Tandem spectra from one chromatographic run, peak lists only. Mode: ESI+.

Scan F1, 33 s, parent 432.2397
strong (>30%): 224.081 319.155 337.167
medium (5-30%): 86.097 129.101 132.105 165.054 170.049 178.074 182.081 188.060 206.070 207.055 301.143 302.135 320.159
weak (<5%): 136.076 147.112 158.050 160.066 189.043 338.163

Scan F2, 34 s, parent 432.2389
strong (>30%): 224.080 319.154 337.164
medium (5-30%): 132.102 136.077 142.057 158.050 160.066 165.057 171.034 178.075 182.080 188.060 189.043 206.070 207.054 225.084 301.143 302.123 320.156 338.167
weak (<5%): 208.060

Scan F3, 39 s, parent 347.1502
strong (>30%): 136.063 206.069 224.080
medium (5-30%): 86.100 110.073 119.038 137.066 142.055 152.057 158.051 160.067 171.034 178.073 188.061 189.045 207.056 216.056 234.066 242.094 252.073 319.156 337.165

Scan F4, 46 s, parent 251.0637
strong (>30%): 234.951
medium (5-30%): 136.063 198.930 216.942 219.026
weak (<5%): 84.084 86.100 184.079 235.949

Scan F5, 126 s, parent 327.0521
strong (>30%): 201.018 219.029
medium (5-30%): 110.076 110.977 164.997 183.008 211.004 229.013 231.135 247.019 264.124

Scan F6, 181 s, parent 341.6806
strong (>30%): 110.072
medium (5-30%): 86.098 111.075 159.077 207.088 221.103 249.097 252.109 253.093 267.109 306.120 324.130
weak (<5%): 83.063 102.055 122.072 141.066 155.090 156.077 166.063 176.083 235.083 288.106

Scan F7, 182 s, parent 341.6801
strong (>30%): 110.072
medium (5-30%): 86.098 111.074 207.088 221.104 249.098 252.110 253.095 267.110 288.111 306.119 324.130
weak (<5%): 84.046 102.056 122.072 141.066 156.078 159.076 166.062 166.087 176.083 235.081

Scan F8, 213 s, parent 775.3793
strong (>30%): 186.124 214.119
medium (5-30%): 86.098 141.103 169.097 187.127 215.124 243.134 301.118 305.182 327.203 420.210 456.248 519.280 666.345 668.821 775.379
weak (<5%): 72.084 127.087 147.114 328.206 669.325

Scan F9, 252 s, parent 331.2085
strong (>30%): 331.210
medium (5-30%): 86.099 110.071 120.082 255.118 294.244 312.254 329.193
weak (<5%): 107.087 183.121 240.087 255.075 258.116 259.131 267.104 285.112 295.247 313.259

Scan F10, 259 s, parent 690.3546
strong (>30%): 86.098 199.181 227.176
medium (5-30%): 110.073 120.081 130.066 159.093 195.088 200.185 227.103 228.180 270.181 304.166 383.266 386.181 404.195 425.690 443.202 461.211 556.252 584.246 624.280

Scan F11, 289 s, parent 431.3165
strong (>30%): 429.262
medium (5-30%): 119.087 145.103 165.091 253.193 395.296 414.235
weak (<5%): 86.099 95.088 105.070 107.087 120.086 121.103 139.112 146.031 147.117 161.132 185.133 211.148 271.200 396.296 428.274

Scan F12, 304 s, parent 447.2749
strong (>30%): 445.272 447.280
medium (5-30%): 107.087 110.073 119.087 137.047 145.097 147.116 160.113 173.135 297.151 413.305 429.226

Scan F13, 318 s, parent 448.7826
strong (>30%): 355.263 429.231 447.242
medium (5-30%): 147.116 159.117 161.132 356.267 373.274 411.221 427.216 430.234 445.228 446.228 446.280 446.780
weak (<5%): 95.087 135.117 195.140 337.253 353.248 410.256 437.278

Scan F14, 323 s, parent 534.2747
strong (>30%): 447.242 465.252 483.265
medium (5-30%): 429.234 448.244 463.235 466.256 481.245 484.266 511.259 512.258 531.366
weak (<5%): 411.217 430.235 445.226 464.241 467.258 482.252 483.206 485.271 493.243 529.266

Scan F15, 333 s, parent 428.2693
strong (>30%): 355.264
medium (5-30%): 159.118 213.165 245.154 356.267 373.274 411.221
weak (<5%): 145.102 147.117 161.133 199.148 227.180 247.169 254.203 259.170 261.185 273.185 319.242 337.253 357.271 393.211 412.225

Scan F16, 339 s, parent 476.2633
strong (>30%): 355.264 447.243 465.252
medium (5-30%): 147.119 159.116 356.266 357.271 413.240 429.232 431.250 448.246 449.255 466.255 467.264
weak (<5%): 161.133 199.149 213.164 245.151 247.172 411.222 430.240 432.278

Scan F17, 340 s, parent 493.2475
strong (>30%): 447.242 465.252
medium (5-30%): 411.219 429.228 435.251 448.243 449.260 456.244 466.257 467.265 483.264 484.262
weak (<5%): 95.088 135.117 147.117 159.118 199.146 201.166 355.261 430.234 431.252 463.241

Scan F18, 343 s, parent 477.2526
strong (>30%): 431.246 449.258 450.260
medium (5-30%): 413.236 432.251 467.268
weak (<5%): 159.118 187.149 337.255 355.266 395.227 433.251 451.263

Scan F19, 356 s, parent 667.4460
strong (>30%): 353.201 371.211
medium (5-30%): 335.187 354.204 372.214
weak (<5%): 231.091 355.207 373.218

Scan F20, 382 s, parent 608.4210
strong (>30%): 357.279 449.260
medium (5-30%): 147.118 358.282 402.260 410.259 429.229 431.250 447.242 448.246 450.262 465.253 467.268 468.271
weak (<5%): 207.139 215.180 339.267 403.267 411.265 412.272 413.239 432.248

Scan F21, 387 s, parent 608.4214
strong (>30%): 357.279 449.257
medium (5-30%): 149.133 189.166 214.048 215.052 221.156 247.167 358.281 402.258 411.766 429.235 431.251 447.241 448.243 450.260 467.267 468.273 543.301 605.328 606.338
weak (<5%): 551.229

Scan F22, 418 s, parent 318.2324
strong (>30%): 83.086 91.055 93.071 94.075 95.087 97.104 107.084 109.103 119.087 121.103 133.102 147.115 151.112 155.038 161.132 175.150 179.143 189.167 225.163 232.930 239.094 281.146

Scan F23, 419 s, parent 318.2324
strong (>30%): 79.056 81.073 83.089 91.056 93.070 95.088 105.071 109.101 119.086 123.116 128.987 135.118 147.119 149.135 163.150 175.027 189.041 189.161 285.133 309.174

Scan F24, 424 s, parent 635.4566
strong (>30%): 337.206 355.216
medium (5-30%): 338.208 356.219 635.457
weak (<5%): 261.100 319.193 339.208 357.221 373.227

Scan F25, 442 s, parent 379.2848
strong (>30%): 123.045
medium (5-30%): 124.050 149.060 333.279 335.187 353.200 361.279 362.280
weak (<5%): 289.147 308.902

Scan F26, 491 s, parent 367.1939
strong (>30%): 367.193
medium (5-30%): 197.050
weak (<5%): 97.970 105.002 115.978 169.055 191.038 227.058 250.088 267.089

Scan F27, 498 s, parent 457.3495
strong (>30%): 165.091 457.348
medium (5-30%): 137.095 162.022 163.114 205.122 231.139 325.215 337.202 441.337

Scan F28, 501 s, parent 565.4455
strong (>30%): 565.444
medium (5-30%): 293.209 295.224
weak (<5%): 246.231 293.167 294.213 296.226 562.493 563.378

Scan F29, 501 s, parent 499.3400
strong (>30%): 372.219 499.342
medium (5-30%): 242.117 484.313 497.276 497.352
weak (<5%): 244.133 482.325

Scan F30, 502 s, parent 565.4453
strong (>30%): 565.445
medium (5-30%): 293.207 295.226
weak (<5%): 294.214 563.375 563.427

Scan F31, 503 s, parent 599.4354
strong (>30%): 337.205
medium (5-30%): 279.233 319.196 320.198 338.208 355.215
weak (<5%): 121.102 217.195 235.205 253.219 261.222 297.245 339.204 356.219

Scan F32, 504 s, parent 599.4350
strong (>30%): 337.205
medium (5-30%): 279.231 319.196 320.197 338.210 355.214
weak (<5%): 97.100 123.118 147.118 297.241 339.209 356.219

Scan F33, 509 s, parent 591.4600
strong (>30%): 591.460
medium (5-30%): 293.209 321.240
weak (<5%): 294.209 322.242 533.253 589.436

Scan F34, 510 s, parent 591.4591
strong (>30%): 591.459
medium (5-30%): 293.210 321.238 533.253 534.255
weak (<5%): 294.214 322.247 329.216 339.244 447.221 460.225 461.228 462.244 492.255 493.257 505.225 506.226 535.265 561.245 564.242 565.275 589.436

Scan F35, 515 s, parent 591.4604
strong (>30%): 591.461
medium (5-30%): 293.208 321.240 322.244 533.257 534.260
weak (<5%): 294.214 505.227 535.270

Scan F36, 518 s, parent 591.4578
strong (>30%): 591.462
medium (5-30%): 293.205 331.211 533.254 534.254 565.290

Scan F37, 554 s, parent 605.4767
strong (>30%): 605.475
medium (5-30%): 307.225 321.240
weak (<5%): 308.227 309.236 322.244 547.270 603.414

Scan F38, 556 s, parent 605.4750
strong (>30%): 605.477
medium (5-30%): 307.226 321.239
weak (<5%): 184.893 308.229 321.201 547.276 603.407

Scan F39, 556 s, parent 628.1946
strong (>30%): 223.064 285.009 299.062 355.070 356.070
medium (5-30%): 167.055 224.066 225.044 226.045 281.052 286.009 297.082 300.062 301.059 357.069 359.029 361.025 371.100 372.099 373.090 429.089
weak (<5%): 360.028

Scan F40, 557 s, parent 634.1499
strong (>30%): 634.156
medium (5-30%): 223.062 224.066 225.059 227.042 286.011 287.011 299.057 301.060 355.065 356.070 357.069 358.073 359.072 361.031 374.101 390.856

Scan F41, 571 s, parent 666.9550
strong (>30%): 87.046 417.244 617.903 646.431

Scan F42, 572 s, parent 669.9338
strong (>30%): 87.046 669.934
medium (5-30%): 203.127 591.384 646.431

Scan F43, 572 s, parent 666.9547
strong (>30%): 87.045 646.429

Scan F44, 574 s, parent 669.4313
strong (>30%): 669.432
medium (5-30%): 87.046

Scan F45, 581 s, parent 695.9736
strong (>30%): 87.045 203.127 675.952
medium (5-30%): 88.049 175.141 341.192

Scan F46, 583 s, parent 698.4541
strong (>30%): 698.452
medium (5-30%): 87.045

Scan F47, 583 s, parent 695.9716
strong (>30%): 87.045 203.126
medium (5-30%): 117.092 226.952 261.169 417.245 675.943

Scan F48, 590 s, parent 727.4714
strong (>30%): 727.473
medium (5-30%): 87.046 203.128 704.976 725.155 725.493 725.829
weak (<5%): 233.181 261.171 704.473 724.818

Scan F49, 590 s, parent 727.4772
strong (>30%): 727.473
medium (5-30%): 87.046 203.129 724.810 725.148 725.498 725.837

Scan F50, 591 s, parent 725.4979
strong (>30%): 87.045 117.092 200.122 203.129 704.966 725.491
medium (5-30%): 186.128 409.259 475.284 704.476 705.473

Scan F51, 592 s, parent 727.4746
strong (>30%): 727.475
medium (5-30%): 87.046 724.820 725.154 725.491 725.832
weak (<5%): 229.143 704.475

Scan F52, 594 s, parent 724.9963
strong (>30%): 87.046 203.128 233.178 475.278 704.449 721.480
medium (5-30%): 505.342

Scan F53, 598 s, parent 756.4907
strong (>30%): 756.492
medium (5-30%): 87.045 203.127
weak (<5%): 261.170

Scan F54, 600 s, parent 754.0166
strong (>30%): 87.046
medium (5-30%): 145.090 203.127 229.143 359.202 733.497 734.493

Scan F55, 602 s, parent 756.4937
strong (>30%): 756.494
medium (5-30%): 87.045 203.126
weak (<5%): 261.167 733.476 733.994

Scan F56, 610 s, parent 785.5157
strong (>30%): 785.514
medium (5-30%): 87.045 203.130 783.538 783.881
weak (<5%): 145.085 226.955 261.171 762.515 763.021

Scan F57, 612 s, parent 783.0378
strong (>30%): 87.046 203.126 781.187
medium (5-30%): 117.091 175.131 357.071 762.511 763.011

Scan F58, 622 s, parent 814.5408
strong (>30%): 814.538
medium (5-30%): 87.046 200.121 203.130

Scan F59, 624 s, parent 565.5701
strong (>30%): 282.280 310.310
medium (5-30%): 158.965 226.953 281.292 283.283 299.306 300.309 309.328 311.311 327.337 563.376 565.569
weak (<5%): 90.978 562.371

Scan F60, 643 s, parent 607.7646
strong (>30%): 90.976 216.925 371.237 380.243 380.752 389.250 447.302 505.337 525.357 564.382 604.414 605.419

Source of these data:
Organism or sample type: Mus musculus
Instrument: maXis
Study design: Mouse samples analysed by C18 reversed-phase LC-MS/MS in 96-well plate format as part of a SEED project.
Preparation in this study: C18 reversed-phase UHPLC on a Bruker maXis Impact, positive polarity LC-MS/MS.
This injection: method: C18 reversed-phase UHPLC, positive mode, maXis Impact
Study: SEED - select analysis files
Repository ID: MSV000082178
